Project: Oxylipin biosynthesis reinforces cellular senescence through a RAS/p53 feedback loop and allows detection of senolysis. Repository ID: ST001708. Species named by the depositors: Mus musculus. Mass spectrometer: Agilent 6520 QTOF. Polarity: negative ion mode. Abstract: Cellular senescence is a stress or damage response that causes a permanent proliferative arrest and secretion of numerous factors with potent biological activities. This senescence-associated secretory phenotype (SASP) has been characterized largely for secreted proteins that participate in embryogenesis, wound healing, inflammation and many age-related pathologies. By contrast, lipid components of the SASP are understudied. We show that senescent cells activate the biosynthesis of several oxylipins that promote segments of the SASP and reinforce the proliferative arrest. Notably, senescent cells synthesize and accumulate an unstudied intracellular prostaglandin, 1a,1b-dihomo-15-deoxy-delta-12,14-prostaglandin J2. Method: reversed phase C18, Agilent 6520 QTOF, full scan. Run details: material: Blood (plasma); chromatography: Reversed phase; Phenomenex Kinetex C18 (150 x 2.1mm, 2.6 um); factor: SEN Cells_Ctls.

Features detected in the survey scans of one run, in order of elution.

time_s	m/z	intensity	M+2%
1443	511.389	7.7e2	-
1444	89.025	1.3e3	-
1444	409.325	9.6e2	-
1445	195.136	1.4e3	-
1445	395.340	1.4e3	-
1445	174.968	1.3e3	-
1445	381.332	1.2e3	-
1445	728.581	9.5e2	-
1446	1036.996	1.1e3	-
1446	695.316	9.2e2	-
1446	871.539	9.2e2	-
1446	849.528	8.9e2	-
1448	685.525	1.2e3	-
1448	490.329	1.1e3	-
1449	390.310	1.7e3	-
1449	873.563	1.4e3	-
1449	843.557	1.3e3	-
1449	844.567	1.3e3	-
1449	922.574	1.1e3	-
1449	441.303	9.9e2	-
1450	153.090	2.0e3	-
1450	473.294	1.6e3	-
1450	183.065	1.0e3	-
1450	639.482	8.1e2	-
1451	169.084	2.1e3	-
1451	737.537	7.7e2	-
1452	539.399	9.9e2	-
1452	247.117	9.5e2	-
1452	799.488	9.4e2	-
1453	131.070	1.4e3	-
1453	236.110	7.7e2	-
1454	746.591	1.4e3	-
1454	409.331	1.3e3	-
1455	816.560	1.7e3	-
1455	648.479	1.4e3	-
1455	789.476	1.3e3	-
1455	1007.117	1.2e3	-
1455	794.414	1.2e3	-
1455	772.525	1.1e3	-
1455	474.293	8.7e2	-
1456	423.337	9.7e2	-
1457	211.135	1.6e3	-
1457	691.515	1.3e3	-
1457	151.112	1.1e3	-
1457	181.157	9.6e2	-
1457	701.535	7.6e2	-
1458	384.932	2.1e3	-
1458	770.863	1.0e3	-
1458	894.570	9.1e2	-
1458	856.569	7.9e2	-
1459	194.988	1.6e3	-
1459	197.152	1.0e3	-
1460	565.421	8.9e2	-
1460	143.102	7.9e2	-
1461	817.557	1.3e3	-
1461	775.547	1.3e3	-
1461	871.539	9.5e2	-
1461	625.470	9.4e2	-
1461	514.893	7.6e2	-
1462	165.092	8.7e2	-
1462	713.293	8.6e2	-
1462	187.061	8.5e2	-
1463	295.257	1.6e3	-
1463	1055.943	1.6e3	-
1463	157.082	1.5e3	-
1463	171.102	1.3e3	-
1463	153.056	1.2e3	-
1463	149.095	8.6e2	-
1464	594.507	1.8e3	-
1464	556.327	1.7e3	-
1464	766.378	1.5e3	-
1464	853.555	1.2e3	-
1465	427.316	9.6e2	-
1465	567.385	9.2e2	-
1466	181.120	1.3e3	-
1466	167.140	8.9e2	-
1467	881.558	9.0e2	-
1467	282.249	8.3e2	-
1467	781.515	8.2e2	-
1467	439.319	7.7e2	-
1468	595.486	1.4e3	-
1468	151.109	9.5e2	-
1468	157.048	9.2e2	-
1468	91.024	8.3e2	-
1468	653.477	7.9e2	-
1469	1112.982	8.4e2	-
1469	179.138	8.1e2	-
1470	712.293	2.3e3	-
1470	517.304	1.4e3	-
1470	724.519	1.2e3	-
1470	509.394	1.1e3	-
1470	875.554	1.0e3	-
1470	837.546	8.9e2	-
1470	357.210	8.6e2	-
1471	282.253	8.1e2	-
1473	481.408	1.3e3	-
1473	351.252	1.2e3	-
1473	609.460	1.1e3	-
1473	922.574	1.1e3	-
1473	848.567	1.0e3	-
1473	703.591	1.0e3	-
1473	815.514	9.8e2	-
1473	507.385	8.4e2	-
1474	171.099	1.3e3	-
1474	159.066	1.2e3	-
1474	225.114	1.2e3	-
1475	165.126	1.0e3	-
1475	491.329	1.0e3	-
1476	1036.998	1.3e3	-
1476	241.212	9.5e2	-
1476	777.554	9.4e2	-
1476	845.610	9.3e2	-
1478	521.406	1.4e3	-
1478	643.573	8.9e2	-
1478	123.044	7.6e2	-
1479	183.066	1.3e3	-
1479	321.172	1.2e3	-
1479	740.506	9.6e2	-
1479	870.572	8.0e2	-
1479	738.529	8.0e2	-
1479	770.863	7.9e2	-
1480	268.954	2.3e3	-
1480	409.339	1.5e3	-
1480	221.154	1.2e3	-
1480	185.080	9.3e2	-
1481	507.417	9.8e2	-
1481	876.556	7.7e2	-
1483	594.508	2.3e3	-
1483	431.343	1.7e3	-
1483	724.527	1.3e3	-
1483	559.310	1.2e3	-
1483	599.354	1.1e3	-
1483	583.371	1.0e3	-
1483	934.567	9.4e2	-
1483	799.522	8.1e2	-
1484	297.248	2.1e3	-
1484	195.137	1.5e3	-
1484	325.235	1.5e3	-
1484	503.355	9.7e2	-
1484	165.091	7.9e2	-
1484	579.472	7.8e2	-
1485	534.488	1.9e3	-
1485	381.329	1.4e3	-
1485	143.069	1.4e3	-
1485	536.496	1.0e3	-
1485	769.550	9.5e2	-
1485	771.568	9.0e2	-
1485	737.549	7.7e2	-
1486	821.584	1.6e3	-
1486	491.352	1.2e3	-
1486	768.523	1.1e3	-
1486	321.179	1.0e3	-
1486	469.287	1.0e3	-
1486	922.585	9.7e2	-
1486	547.387	8.9e2	-
1487	155.104	2.0e3	-
1487	84.011	8.4e2	-
1488	221.157	1.8e3	-
1488	223.023	1.7e3	-
1488	700.552	9.6e2	-
1488	190.944	8.1e2	-
1489	627.390	1.2e3	-
1489	315.146	1.2e3	-
1489	697.485	1.2e3	-
1489	797.503	1.1e3	-
1489	711.512	1.1e3	-
1489	881.550	9.3e2	-
1489	725.529	8.9e2	-
1489	397.288	7.9e2	-
1490	325.240	1.8e3	-
1490	171.102	1.1e3	-
1490	435.339	8.4e2	-
1490	169.156	8.4e2	-
1490	163.111	7.8e2	-
1491	181.154	1.0e3	-
1491	173.081	1.0e3	-
1492	539.390	1.9e3	-
1492	857.583	1.6e3	-
1492	901.591	1.6e3	-
1492	724.518	1.4e3	-
1492	200.121	1.3e3	-
1492	285.143	1.1e3	-
1492	847.552	8.7e2	-
1492	843.570	7.8e2	-
1493	179.107	1.2e3	-
1493	153.056	9.2e2	-
1493	549.422	8.5e2	-
1494	151.075	1.5e3	-
1494	174.968	1.3e3	-
1495	517.298	1.8e3	-
1495	514.892	1.4e3	-
1495	229.163	1.4e3	-
1495	469.305	1.2e3	-
1495	871.559	1.1e3	-
1495	841.967	1.0e3	-
1495	287.994	9.1e2	-
1495	334.282	8.0e2	-
1495	385.229	7.7e2	-
1496	101.023	1.2e3	-
1496	503.358	1.1e3	-
1496	741.535	1.0e3	-
1497	81.035	1.5e3	-
1497	204.971	1.3e3	-
1497	481.408	1.1e3	-
1498	653.462	1.8e3	-
1498	737.518	1.5e3	-
1498	241.145	1.5e3	-
1498	623.459	1.4e3	-
1498	787.502	1.2e3	-
1498	527.346	1.2e3	-
1498	1021.132	1.1e3	-
1498	666.453	9.7e2	-
1498	387.315	9.2e2	-
1498	885.571	9.1e2	-
1499	221.155	1.7e3	-
1499	209.114	1.3e3	-
1499	565.430	1.3e3	-
1499	607.485	9.6e2	-
1499	764.541	8.7e2	-
1500	791.546	2.2e3	-
1500	720.546	1.6e3	-
1500	495.419	1.4e3	-
1500	465.387	9.7e2	-
1501	873.569	1.3e3	-
1501	968.163	1.3e3	-
1501	567.389	1.2e3	-
1501	915.593	1.0e3	-
1501	765.536	1.0e3	-
1501	683.422	9.6e2	-
1501	165.043	9.6e2	-
1501	547.398	8.0e2	-
1502	581.412	1.0e3	-
1502	84.011	1.0e3	-
1502	411.327	1.0e3	-
1502	777.546	9.1e2	-
1503	661.521	1.4e3	-
1503	421.346	9.4e2	-
1503	593.476	9.2e2	-
1504	378.918	1.7e3	-
1504	737.538	1.7e3	-
1504	848.582	1.5e3	-
1504	883.553	1.2e3	-
1504	849.568	1.0e3	-
1504	827.547	9.1e2	-
1504	443.336	8.0e2	-
1504	847.532	7.8e2	-
1505	211.133	1.7e3	-
1505	509.412	1.2e3	-
1505	311.264	9.9e2	-
1505	623.488	8.2e2	-
1505	739.558	7.8e2	-
1506	155.105	2.4e3	-
1506	181.155	1.2e3	-
1506	153.056	1.1e3	-
1506	1112.982	1.0e3	-
1506	163.112	8.5e2	-
1507	667.481	1.2e3	-
1507	215.125	1.1e3	-
1508	577.471	8.9e2	-
1509	195.136	2.1e3	-
1509	133.051	1.4e3	-
1509	165.125	1.2e3	-
1509	123.046	9.9e2	-
1509	179.106	9.6e2	-
1509	433.347	9.5e2	-
1510	390.310	2.1e3	-
1510	969.612	1.1e3	-
1510	772.523	1.1e3	-
1510	631.353	1.0e3	-
1510	916.609	8.4e2	-
1510	752.553	8.1e2	-
1511	111.079	1.7e3	-
1511	425.329	1.5e3	-
1511	509.397	1.0e3	-
1511	751.550	1.0e3	-
1511	737.553	9.0e2	-
1511	661.517	8.8e2	-
1512	110.986	2.0e3	-
1512	93.031	1.1e3	-
1512	185.079	1.1e3	-
1512	109.030	9.7e2	-
1512	304.235	8.5e2	-
1512	519.414	8.0e2	-
1512	804.562	7.6e2	-
1513	231.126	1.5e3	-
1513	357.209	1.2e3	-
1514	257.171	1.5e3	-
1515	145.053	1.6e3	-
1515	457.320	9.2e2	-
1516	821.593	2.4e3	-
1516	257.164	1.7e3	-
1516	738.349	1.5e3	-
1516	241.149	1.3e3	-
1516	859.542	1.3e3	-
1516	741.529	1.0e3	-
1516	697.471	1.0e3	-
1516	983.624	9.2e2	-
1517	181.120	1.3e3	-
1517	321.176	1.2e3	-
1517	623.496	1.1e3	-
1518	842.516	2.2e3	-
1518	768.548	1.5e3	-
1518	431.346	1.5e3	-
1518	435.354	9.3e2	-
1519	525.378	1.5e3	-
1519	593.471	1.2e3	-
1519	227.163	1.2e3	-
1519	981.626	1.1e3	-
1519	443.341	8.6e2	-
1519	241.211	8.4e2	-
1519	922.583	7.7e2	-
1520	199.162	1.9e3	-
1520	143.104	1.3e3	-
1520	339.261	1.2e3	-
1521	165.125	1.2e3	-
1521	477.383	1.2e3	-
1521	167.104	1.1e3	-
1521	98.036	8.0e2	-
1522	878.508	1.6e3	-
1522	883.542	1.2e3	-
1522	915.597	1.2e3	-
1522	853.569	1.1e3	-
1522	738.541	7.8e2	-
1523	381.331	1.8e3	-
1523	503.360	1.6e3	-
1523	593.491	1.3e3	-
1523	579.475	1.0e3	-
1523	753.561	8.4e2	-
1523	184.177	8.2e2	-
1524	169.085	2.0e3	-
1524	329.282	1.4e3	-
1524	183.067	1.1e3	-
1525	402.329	2.1e3	-
1525	409.331	1.6e3	-
1525	293.176	1.6e3	-
1525	247.120	1.3e3	-
1525	846.578	1.1e3	-
1526	269.245	1.0e3	-
1526	460.325	8.7e2	-
1527	114.064	1.1e3	-
1527	591.477	9.7e2	-
1528	359.293	1.4e3	-
1528	483.310	1.4e3	-
1528	703.593	1.3e3	-
1528	859.565	1.2e3	-
1528	681.473	1.2e3	-
1528	439.315	1.2e3	-
1528	865.544	1.2e3	-
1528	563.347	1.1e3	-
1528	848.583	1.1e3	-
1529	297.259	1.8e3	-
1529	211.134	1.7e3	-
1530	775.550	1.0e3	-
1530	243.144	9.6e2	-
1531	857.599	2.0e3	-
1531	774.617	1.9e3	-
1531	775.594	1.4e3	-
1531	473.300	1.3e3	-
1531	769.550	1.2e3	-
1531	764.546	8.7e2	-
1532	221.154	1.7e3	-
1532	179.108	1.7e3	-
1532	643.572	1.6e3	-
1532	395.333	1.2e3	-
1532	577.485	1.0e3	-
1532	460.334	9.1e2	-
1533	257.161	1.8e3	-
1533	433.352	9.8e2	-
1533	556.002	9.0e2	-
1534	297.254	1.9e3	-
1534	883.546	1.6e3	-
1534	625.466	1.3e3	-
1534	854.573	1.2e3	-
1534	853.581	1.1e3	-
1534	846.598	1.1e3	-
1534	804.560	9.9e2	-
1535	607.499	1.3e3	-
1535	163.110	8.1e2	-
1536	110.986	1.9e3	-
1536	479.410	1.4e3	-
1536	177.090	8.6e2	-
1537	343.202	1.1e3	-
1537	807.586	1.1e3	-
1537	871.600	1.1e3	-
1537	387.320	1.1e3	-
1538	157.089	2.1e3	-
1538	507.426	1.8e3	-
1538	1055.935	1.3e3	-
1538	842.512	1.2e3	-
1538	915.606	9.6e2	-
1538	739.561	9.1e2	-
1539	1055.946	1.7e3	-
1539	185.081	1.4e3	-
1539	760.547	9.2e2	-
1539	131.035	8.7e2	-
1539	693.560	8.1e2	-
1540	821.588	2.2e3	-
1540	751.553	2.1e3	-
1540	842.529	1.8e3	-
1540	737.536	1.7e3	-
